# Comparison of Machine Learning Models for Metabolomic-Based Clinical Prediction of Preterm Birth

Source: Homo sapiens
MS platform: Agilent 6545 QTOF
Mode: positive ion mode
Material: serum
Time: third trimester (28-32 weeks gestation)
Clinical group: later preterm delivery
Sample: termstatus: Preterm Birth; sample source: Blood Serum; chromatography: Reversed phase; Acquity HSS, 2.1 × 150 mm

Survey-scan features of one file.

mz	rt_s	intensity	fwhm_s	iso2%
157.083	44	1.7e3	17	-
168.025	44	1.2e3	4	-
74.032	45	8.2e2	4	-
91.014	45	2.8e3	3	17
74.531	45	7.3e2	3	-
149.953	45	6.5e2	3	-
126.999	45	1.7e3	4	-
68.982	45	1.3e3	4	-
82.014	45	7.7e2	3	-
66.018	46	1.2e3	3	-
198.940	46	8.7e2	3	-
223.988	46	6.3e2	4	-
309.164	46	1.7e3	2	-
130.086	46	1.7e3	3	-
295.149	46	1.2e3	2	-
214.916	46	1.1e3	3	-
133.097	46	8.7e2	2	-
116.070	46	8.0e2	2	-
239.965	46	5.6e2	2	-
152.947	47	6.0e2	2	-
64.016	47	4.9e2	7	-
220.934	47	2.1e3	2	-
204.957	47	1.2e3	2	-
310.186	47	6.7e2	2	-
331.146	47	6.0e2	4	-
288.920	47	2.2e3	3	-
272.944	47	1.5e3	2	-
156.077	47	1.1e3	4	-
356.908	47	8.9e2	3	-
243.940	47	7.3e2	3	-
340.930	47	7.0e2	2	-
424.895	48	8.3e2	3	-
560.870	48	5.2e2	2	-
189.160	48	2.4e3	4	-
169.094	48	6.7e2	4	-
492.882	48	5.7e2	3	-
408.917	48	5.2e2	3	-
327.050	49	1.0e3	3	-
177.060	49	8.3e2	3	-
355.055	49	5.5e2	3	-
